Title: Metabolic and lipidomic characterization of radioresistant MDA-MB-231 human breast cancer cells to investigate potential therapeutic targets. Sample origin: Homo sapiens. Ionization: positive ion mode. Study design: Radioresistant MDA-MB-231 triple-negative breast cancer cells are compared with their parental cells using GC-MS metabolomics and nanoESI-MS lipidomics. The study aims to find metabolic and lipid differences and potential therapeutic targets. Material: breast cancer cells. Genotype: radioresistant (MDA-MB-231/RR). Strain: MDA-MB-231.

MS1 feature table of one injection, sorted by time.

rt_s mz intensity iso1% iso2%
19 829.0 1.4e4 78 -
19 658.1 1.4e4 - -
19 565.4 1.3e4 - -
19 685.1 2.2e4 - -
19 835.3 2.0e4 - -
19 640.0 1.8e4 - -
19 707.5 1.7e4 - -
19 752.6 1.5e4 - -
19 924.4 1.5e4 - -
19 644.7 1.3e4 - -
19 566.9 1.3e4 - -
19 830.7 1.3e4 - -
19 734.9 2.3e4 - -
19 596.7 1.9e4 - -
19 504.5 1.8e4 - -
19 1055.7 1.8e4 - -
19 827.6 1.7e4 - -
19 877.6 1.6e4 71 -
19 1054.6 1.6e4 - -
19 671.6 1.5e4 - -
19 749.3 1.3e4 - -
19 607.5 2.3e4 - -
19 776.7 2.3e4 - -
19 790.0 2.2e4 - -
19 622.5 2.0e4 - -
19 772.9 2.0e4 - -
19 823.1 1.9e4 - -
19 932.2 1.7e4 - -
19 847.4 1.6e4 - -
19 793.1 1.5e4 - -
19 849.0 1.4e4 - -
19 1028.2 1.3e4 - -
19 714.3 1.3e4 - -
19 718.6 2.6e4 - -
19 834.9 2.6e4 43 -
19 811.5 2.1e4 - -
19 809.6 2.0e4 - -
19 639.2 1.9e4 - -
19 794.2 1.9e4 - -
19 702.4 1.7e4 - -
19 921.5 1.4e4 - -
19 851.3 1.3e4 - -
19 1100.8 1.3e4 - -
19 679.0 1.3e4 - -
19 606.2 1.2e4 - -
19 775.3 2.3e4 - -
19 684.1 2.1e4 - -
19 565.0 1.6e4 - -
19 1043.3 1.5e4 103 -
19 668.5 1.5e4 - -
19 633.3 1.4e4 - -
19 984.5 1.2e4 - -
19 820.8 2.5e4 - -
19 735.5 2.3e4 - -
19 747.5 2.2e4 - -
19 686.0 2.2e4 - -
19 812.4 2.1e4 - -
19 627.3 2.1e4 - -
19 766.3 2.0e4 - -
19 835.0 2.0e4 56 -
19 780.5 1.9e4 - -
19 943.7 1.7e4 - -
19 684.4 1.7e4 - -
19 584.4 1.6e4 - -
19 1040.7 1.4e4 - -
20 624.4 2.6e4 - -
20 628.9 1.8e4 - -
20 621.5 1.4e4 - -
20 945.6 1.2e4 - -
20 645.4 1.2e4 - -
20 844.0 1.2e4 - -
20 625.2 2.3e4 - -
20 772.7 1.9e4 - -
20 792.5 1.8e4 - -
20 1027.1 1.8e4 - -
20 813.8 1.8e4 - -
20 623.5 1.7e4 - -
20 830.4 1.5e4 - -
20 647.0 1.3e4 - -
20 1055.9 1.2e4 - -
20 798.5 2.6e4 - -
20 774.1 2.3e4 - -
20 813.6 2.0e4 - -
20 705.1 1.8e4 - -
20 807.1 1.7e4 - -
20 813.7 1.5e4 - -
20 777.5 1.5e4 - -
20 617.5 1.4e4 - -
20 1059.7 1.4e4 - -
20 777.8 1.4e4 - -
20 480.6 1.3e4 - -
20 1007.2 1.3e4 - -
20 900.5 1.2e4 - -
20 774.9 2.6e4 - -
20 822.5 2.4e4 - -
20 703.7 2.3e4 - -
20 688.0 2.0e4 - -
20 640.3 1.8e4 - -
20 783.2 1.7e4 68 -
20 730.3 1.7e4 - -
20 635.1 1.6e4 - -
20 677.2 1.5e4 - -
20 1070.4 1.4e4 - -
20 764.1 1.4e4 - -
20 1038.5 1.4e4 - -
20 986.7 1.4e4 - -
20 825.9 1.4e4 - -
20 648.7 1.2e4 - -
20 590.8 2.6e4 - -
20 829.0 1.9e4 - -
20 750.3 1.8e4 - -
20 631.0 1.6e4 - -
20 1155.3 1.6e4 - -
20 791.3 1.6e4 - -
20 744.7 1.5e4 - -
20 778.1 1.5e4 - -
20 1028.6 1.2e4 - -
20 780.2 1.2e4 - -
20 1037.1 2.6e4 - -
20 1035.4 2.0e4 - -
20 776.5 2.0e4 - -
20 1034.6 1.9e4 - -
20 746.1 1.6e4 - -
20 1069.0 1.3e4 - -
20 833.8 2.4e4 - -
20 615.0 2.2e4 58 -
20 822.5 2.1e4 - -
20 894.5 1.7e4 - -
20 1034.2 1.6e4 - -
20 1169.5 1.6e4 - -
20 1054.6 1.5e4 - -
20 1042.4 1.4e4 - -
20 844.7 1.3e4 - -
20 821.2 2.6e4 - -
20 504.6 1.9e4 - -
20 641.9 1.9e4 - -
20 670.5 1.7e4 - -
20 808.1 1.7e4 - -
20 826.1 1.6e4 - -
20 1071.6 1.5e4 - -
20 633.0 1.5e4 - -
20 622.8 2.0e4 - -
20 596.9 2.0e4 - -
20 775.7 1.7e4 - -
20 960.1 1.6e4 - -
20 1042.1 1.6e4 - -
20 929.6 1.6e4 - -
20 922.4 1.5e4 - -
20 1084.6 1.4e4 - -
20 566.4 1.3e4 - -
20 1087.2 1.3e4 - -
20 982.4 1.2e4 - -
21 832.3 2.6e4 - -
21 826.6 2.1e4 - -
21 616.9 1.9e4 64 -
21 1039.3 1.7e4 - -
21 770.5 1.6e4 - -
21 705.5 1.6e4 - -
21 632.5 1.5e4 - -
21 537.4 1.4e4 - -
21 840.1 1.2e4 - -
21 799.2 2.4e4 - -
21 815.8 2.4e4 - -
21 753.4 1.9e4 67 -
21 522.6 1.8e4 - -
21 685.6 1.7e4 - -
21 639.6 1.7e4 - -
21 533.2 1.5e4 - -
21 749.5 1.5e4 - -
21 842.0 1.5e4 83 -
21 943.7 1.4e4 - -
21 1019.0 1.2e4 - -
21 1014.5 2.4e4 - -
21 1037.2 2.0e4 - -
21 586.0 1.9e4 - -
21 748.4 1.8e4 - -
21 730.3 1.6e4 - -
21 643.2 1.5e4 - -
21 782.0 1.5e4 - -
21 791.7 1.4e4 - -
21 851.3 1.4e4 - -
21 1028.3 1.3e4 - -
21 1068.2 1.2e4 - -
21 775.0 2.4e4 - -
21 795.4 2.1e4 - -
21 590.5 2.0e4 - -
21 684.3 2.0e4 - -
21 721.7 1.7e4 - -
21 828.5 1.5e4 - -
21 757.6 1.4e4 - -
21 751.3 1.4e4 - -
21 1058.8 1.3e4 - -
21 606.4 1.3e4 - -
21 910.2 1.3e4 - -
21 815.5 2.6e4 - -
21 684.9 2.3e4 - -
21 718.3 2.1e4 - -
21 484.9 2.0e4 - -
21 684.0 1.9e4 - -
21 831.2 1.8e4 - -
21 824.1 1.7e4 - -
21 772.4 1.7e4 - -
21 668.1 1.6e4 65 -
21 562.6 1.5e4 - -
21 598.3 1.5e4 - -
21 823.0 1.4e4 - -
21 1107.4 1.3e4 - -
21 877.6 1.2e4 - -
21 586.1 2.3e4 - -
21 809.8 1.9e4 - -
21 745.4 1.8e4 - -
21 830.9 1.8e4 - -
21 752.3 1.7e4 - -
21 598.9 1.6e4 - -
21 756.5 1.5e4 - -
21 957.7 1.5e4 - -
21 523.2 1.5e4 - -
21 747.7 1.3e4 - -
21 1169.7 1.3e4 - -
21 898.0 1.3e4 - -
21 1173.2 1.3e4 - -
21 677.3 1.2e4 - -
21 625.0 2.5e4 - -
21 579.3 2.3e4 - -
21 748.5 2.3e4 - -
21 703.0 2.1e4 - -
21 897.4 1.9e4 - -
21 1040.0 1.5e4 - -
21 832.6 2.7e4 - -
21 626.8 2.6e4 - -
21 585.6 2.4e4 - -
21 690.4 2.3e4 - -
21 641.3 2.1e4 - -
21 986.4 2.0e4 - -
21 831.2 1.9e4 - -
21 586.3 1.7e4 - -
21 1056.6 1.7e4 - -
21 780.5 1.7e4 79 -
21 1072.1 1.6e4 - -
21 645.1 1.2e4 - -
21 984.4 1.2e4 - -
22 591.5 2.5e4 - -
22 812.5 2.3e4 - -
22 797.7 2.2e4 - -
22 706.4 2.2e4 - -
22 792.4 2.2e4 - -
22 563.7 1.9e4 - -
22 522.2 1.8e4 - -
22 792.7 1.8e4 - -
22 827.9 1.6e4 - -
22 669.0 1.6e4 - -
22 580.9 1.5e4 - -
22 837.3 1.5e4 82 -
22 840.9 1.4e4 - -
22 840.5 1.4e4 - -
22 838.9 1.3e4 - -
22 829.7 1.2e4 - -
22 905.2 1.2e4 - -
22 690.0 1.2e4 - -
22 824.5 2.1e4 - -
22 768.6 2.1e4 - -
22 718.7 1.8e4 - -
22 834.5 1.8e4 - -
22 676.1 1.5e4 - -
22 736.2 1.4e4 - -
22 646.6 1.2e4 - -
22 810.9 2.1e4 - -
22 638.9 1.6e4 - -
22 485.2 1.6e4 - -
22 830.4 1.5e4 - -
22 642.9 1.5e4 - -
22 1032.9 1.5e4 - -
22 1072.3 1.4e4 - -
22 692.3 1.4e4 - -
22 764.4 1.3e4 - -
22 717.1 1.2e4 - -
22 764.8 1.2e4 - -
22 1072.1 2.0e4 - -
22 782.9 1.8e4 - -
22 670.7 1.7e4 - -
22 826.0 1.6e4 - -
22 763.6 1.5e4 - -
22 628.3 1.5e4 - -
22 628.4 1.4e4 - -
22 798.6 2.5e4 - -
22 895.1 2.4e4 - -
22 774.8 2.3e4 - -
22 776.6 2.3e4 - -
22 719.7 2.3e4 - -
22 730.5 2.1e4 - -
22 1008.8 1.9e4 - -
22 836.4 1.8e4 - -
22 1040.7 1.6e4 - -
22 671.9 1.3e4 - -
22 999.3 1.2e4 - -
22 1007.4 2.2e4 - -
22 686.8 1.9e4 - -
22 794.7 1.9e4 - -
22 1041.9 1.8e4 - -
22 806.7 1.8e4 - -
22 1026.2 1.6e4 - -
22 985.9 1.6e4 - -
22 688.5 1.6e4 - -
22 827.9 1.6e4 - -
22 1038.2 1.5e4 - -
22 680.3 1.5e4 - -
22 1155.8 1.3e4 - -
22 647.2 1.2e4 - -
22 644.0 1.2e4 - -
22 704.5 2.5e4 - -
22 1035.7 2.3e4 - -
22 627.8 2.0e4 - -
22 626.4 1.9e4 - -
22 1033.8 1.8e4 - -
22 641.5 1.7e4 - -
22 919.2 1.4e4 - -
22 701.7 1.4e4 - -
22 823.5 2.1e4 70 -
22 1168.4 1.9e4 - -
22 744.4 1.8e4 - -
22 847.5 1.6e4 - -
22 944.1 1.6e4 - -
22 844.3 1.5e4 - -
22 986.5 1.5e4 - -
22 628.7 1.5e4 - -
22 1025.8 1.4e4 86 -
22 407.5 1.3e4 - -
22 904.6 1.3e4 - -
22 636.8 1.3e4 - -
22 751.3 1.3e4 - -
23 508.6 2.2e4 - -
23 747.9 1.7e4 - -
23 1055.7 1.5e4 - -
23 613.5 1.5e4 - -
23 905.9 1.4e4 - -
23 921.5 1.3e4 - -
23 601.1 1.3e4 - -
23 923.4 1.3e4 - -
23 622.5 2.1e4 - -
23 810.2 1.8e4 - -
23 829.1 1.7e4 - -
23 689.3 1.6e4 - -
23 550.7 1.6e4 - -
23 671.5 1.6e4 - -
23 522.7 1.5e4 - -
23 1039.6 1.4e4 - -
23 920.4 1.4e4 - -
23 1100.8 1.4e4 - -
23 1072.7 1.3e4 - -
23 632.2 1.2e4 - -
23 579.6 2.3e4 - -
23 766.4 2.2e4 - -
23 827.6 2.1e4 - -
23 596.1 2.0e4 - -
23 850.4 1.9e4 - -
23 778.5 1.9e4 - -
23 481.4 1.5e4 - -
23 599.2 1.3e4 - -
23 848.3 1.3e4 - -
23 833.7 2.2e4 - -
23 576.3 1.9e4 - -
23 734.0 1.9e4 - -
23 782.9 1.6e4 - -
23 533.2 1.6e4 - -
23 1058.4 1.6e4 - -
23 1069.2 1.4e4 - -
23 921.9 1.2e4 90 -
23 1127.6 1.2e4 - -
23 564.2 2.2e4 - -
23 716.6 1.8e4 - -
23 823.8 1.6e4 - -
23 1041.1 1.6e4 - -
23 614.1 1.5e4 - -
23 780.7 1.5e4 - -
23 836.8 1.2e4 - -
23 617.0 1.8e4 - -
23 821.7 1.6e4 - -
23 793.7 1.6e4 - -
23 1088.6 1.4e4 - -
23 959.8 1.4e4 - -
23 677.2 1.4e4 - -
23 716.2 1.3e4 - -
23 648.5 1.3e4 - -
23 1171.2 2.1e4 - -
23 624.4 1.7e4 - -
23 1015.2 1.6e4 - -
23 748.9 1.5e4 - -
23 623.9 1.5e4 - -
23 770.4 1.5e4 - -
23 1044.9 1.5e4 - -
23 779.5 1.4e4 - -
23 693.1 1.4e4 - -
23 1061.8 1.4e4 - -
23 944.3 1.4e4 - -
23 1057.8 1.3e4 - -
23 747.4 1.8e4 - -
23 1034.0 1.8e4 - -
23 777.3 1.8e4 - -
23 617.1 1.7e4 - -
23 706.8 1.6e4 - -
